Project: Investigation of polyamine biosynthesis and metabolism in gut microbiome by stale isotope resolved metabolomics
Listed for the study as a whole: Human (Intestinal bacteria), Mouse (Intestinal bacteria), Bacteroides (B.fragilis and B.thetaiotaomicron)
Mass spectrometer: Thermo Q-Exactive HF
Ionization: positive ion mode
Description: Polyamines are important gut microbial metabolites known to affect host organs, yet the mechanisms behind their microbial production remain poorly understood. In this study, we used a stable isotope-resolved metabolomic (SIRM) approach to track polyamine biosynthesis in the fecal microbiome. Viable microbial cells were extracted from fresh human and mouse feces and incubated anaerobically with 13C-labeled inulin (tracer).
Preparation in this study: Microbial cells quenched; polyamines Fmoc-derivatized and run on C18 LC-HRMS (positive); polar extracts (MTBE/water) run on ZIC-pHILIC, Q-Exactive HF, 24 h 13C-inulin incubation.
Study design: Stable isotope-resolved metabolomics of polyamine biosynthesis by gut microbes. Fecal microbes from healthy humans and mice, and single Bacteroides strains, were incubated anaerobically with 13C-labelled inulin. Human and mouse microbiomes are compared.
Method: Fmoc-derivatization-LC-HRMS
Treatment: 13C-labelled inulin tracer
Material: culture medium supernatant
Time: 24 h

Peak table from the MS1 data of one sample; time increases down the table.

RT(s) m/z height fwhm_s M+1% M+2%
327 198.149 6.6e5 6 16 -
327 345.268 9.4e5 6 - -
327 343.262 7.6e5 5 - -
327 131.068 8.1e5 8 - -
328 149.045 6.1e5 3 - -
328 268.118 1.4e6 6 15 -
328 462.110 5.0e5 6 - -
329 319.165 7.7e5 5 21 -
329 300.170 2.6e6 6 20 -
329 116.053 1.6e6 5 - -
329 235.987 1.2e6 5 10 18
329 227.175 1.1e6 6 15 -
329 144.081 1.0e6 3 - -
330 130.154 6.3e5 9 - -
330 89.060 2.9e6 9 - -
330 114.092 2.7e6 8 - -
332 259.164 4.9e5 6 - -
332 321.181 1.5e6 5 21 -
332 88.113 7.5e5 69 - -
332 80.050 1.1e6 16 - -
333 104.050 2.9e6 2 - -
333 231.169 7.1e5 6 - -
333 114.092 2.5e6 2 - -
333 260.167 1.6e6 6 - -
334 276.171 1.5e6 5 - -
334 144.138 5.4e5 8 - -
334 300.160 5.6e5 5 - -
334 136.021 1.7e6 16 - -
334 115.112 1.1e6 23 - -
335 116.053 1.6e6 2 - -
335 149.045 5.9e5 2 - -
335 183.121 6.5e5 5 - -
335 261.180 7.9e5 5 - -
336 343.147 2.4e6 5 19 4
336 158.003 1.9e6 45 - -
336 317.222 2.4e6 5 23 3
336 262.183 2.4e6 5 - -
336 279.190 2.3e6 5 - -
336 323.175 1.9e6 5 24 -
336 130.154 7.1e5 8 - -
336 120.024 7.0e5 12 - -
336 372.132 6.2e5 5 13 -
336 325.191 2.3e6 5 21 -
337 114.092 2.7e6 6 - -
337 289.991 2.1e6 5 6 23
337 116.053 1.7e6 2 - -
337 287.985 1.4e6 6 17 17
337 297.220 5.8e5 6 - -
337 386.148 1.5e6 5 5 9
338 457.187 2.0e6 5 35 4
338 261.160 7.3e5 6 19 -
338 136.021 1.6e6 3 - -
339 80.050 1.2e6 7 - -
339 400.127 5.1e5 5 - -
339 149.045 6.2e5 8 - -
339 104.050 2.7e6 1 - -
339 276.012 7.5e5 5 30 17
339 120.039 6.6e5 6 - -
340 200.014 2.3e6 6 12 14
340 91.039 1.7e6 28 - -
340 152.011 1.5e6 7 - -
340 150.004 1.0e6 6 17 11
340 198.007 1.6e6 5 23 14
341 102.128 1.1e6 3 - -
341 152.016 5.7e5 6 - -
341 116.053 1.7e6 7 - -
342 137.132 8.6e5 46 - -
342 81.070 2.2e6 38 - -
342 129.127 7.6e5 11 - -
342 130.008 6.5e5 46 - -
343 135.117 1.1e6 103 - -
343 108.053 9.3e5 5 - -
343 312.159 1.5e6 5 24 -
343 114.092 2.6e6 4 - -
344 80.050 1.2e6 4 - -
344 160.079 1.7e6 5 - -
344 95.086 5.0e5 1 - -
345 85.065 9.0e5 19 - -
345 409.306 5.5e5 6 - -
346 280.136 2.1e6 6 15 5
346 102.128 1.3e6 11 - -
346 327.143 7.5e5 6 19 -
347 364.201 2.1e6 5 24 11
347 116.053 1.6e6 2 - -
347 377.170 7.1e5 8 - -
347 87.045 6.2e5 105 - -
347 175.060 5.2e5 7 - -
347 115.112 1.1e6 8 12 -
347 135.080 9.2e5 15 - -
347 95.086 5.7e5 10 - -
348 80.050 1.2e6 4 - -
349 114.092 2.6e6 2 - -
349 130.154 6.7e5 9 - -
349 120.024 6.3e5 12 - -
350 184.115 1.1e6 5 - -
350 130.154 6.9e5 3 - -
350 115.039 6.8e5 7 - -
350 165.070 1.1e6 6 15 -
350 137.060 5.8e5 6 - -
351 195.080 1.6e6 7 15 -
351 89.060 2.9e6 2 - -
351 91.039 1.8e6 52 - -
351 116.053 1.8e6 8 - -
351 115.112 1.0e6 5 - -
351 129.127 8.3e5 39 10 -
351 149.045 6.0e5 9 - -
352 192.102 6.4e5 7 19 -
352 114.092 2.7e6 4 - -
352 80.050 1.1e6 2 - -
353 88.113 9.1e5 16 - -
353 136.021 1.8e6 8 - -
354 391.165 1.9e6 5 26 -
354 309.133 5.7e5 6 20 -
354 313.098 5.2e5 5 - -
354 284.044 1.7e6 7 14 13
354 288.058 1.3e6 6 10 -
354 286.051 1.4e6 6 23 13
354 372.201 9.9e5 6 20 -
354 143.039 5.4e5 45 - -
355 130.154 7.5e5 8 - -
355 259.144 6.3e5 5 25 -
355 246.242 2.1e6 5 15 -
355 80.050 1.3e6 3 - -
355 295.144 6.5e5 5 22 -
356 136.021 1.7e6 6 - -
356 114.092 2.6e6 2 - -
356 112.076 1.9e6 6 - -
357 81.070 2.1e6 4 - -
357 102.092 6.1e5 3 - -
358 102.128 1.2e6 2 - -
358 202.216 7.7e5 5 18 -
359 130.154 7.9e5 6 - -
359 114.092 2.7e6 3 - -
359 413.140 1.4e6 5 - -
359 102.128 1.3e6 1 - -
359 149.045 6.0e5 3 - -
359 89.060 2.8e6 4 - -
359 80.050 1.1e6 2 - -
360 195.080 2.3e6 6 - -
360 116.053 1.7e6 2 - -
360 290.269 7.1e5 5 17 -
361 238.086 1.6e6 5 17 -
361 309.087 7.3e5 6 21 -
361 149.045 6.2e5 7 - -
361 130.122 5.4e5 4 14 -
361 80.050 1.2e6 3 - -
362 136.021 1.7e6 3 - -
362 102.128 1.3e6 4 - -
362 433.185 9.1e5 5 - -
362 102.092 6.6e5 5 - -
362 89.060 2.7e6 1 - -
362 146.063 5.5e5 3 - -
362 256.175 5.1e5 5 - -
363 212.164 1.8e6 6 15 -
363 416.159 1.2e6 5 - -
363 255.172 1.1e6 5 - -
363 230.175 5.6e5 6 16 -
363 238.165 5.5e5 5 - -
363 95.086 5.4e5 9 - -
363 239.168 1.0e6 5 26 -
363 257.178 9.2e5 5 - -
364 237.161 1.2e6 5 - -
364 235.154 8.7e5 5 - -
364 253.165 7.9e5 5 - -
364 236.158 4.9e5 5 - -
364 410.228 1.3e6 8 23 -
364 270.065 1.3e6 6 11 16
364 146.063 6.5e5 5 - -
365 137.132 8.0e5 8 - -
365 130.154 7.7e5 6 - -
365 116.053 1.7e6 5 5 -
365 152.143 6.7e5 5 13 -
365 80.050 1.2e6 4 - -
365 130.154 7.4e5 7 - -
366 197.165 1.2e6 5 12 -
366 114.092 2.7e6 3 - -
366 104.050 2.6e6 2 - -
367 81.070 2.2e6 10 - -
367 116.053 1.7e6 3 - -
367 136.021 1.7e6 4 - -
367 95.086 6.1e5 17 10 -
367 102.128 1.2e6 5 - -
368 114.092 2.7e6 1 - -
368 123.117 6.7e5 403 - -
368 193.096 8.7e5 5 - -
368 172.076 5.5e5 5 - -
368 104.050 2.9e6 3 - -
368 136.021 1.6e6 3 - -
368 102.128 1.2e6 2 - -
368 85.065 8.3e5 3 - -
369 80.050 1.2e6 2 - -
369 108.053 9.6e5 33 - -
369 137.132 9.0e5 22 - -
369 302.000 6.2e5 7 29 -
369 189.078 5.3e5 6 - -
369 131.068 1.7e6 6 9 -
369 304.007 1.5e6 7 22 -
369 115.112 9.6e5 2 - -
371 114.092 2.8e6 3 - -
371 216.196 1.2e6 5 17 -
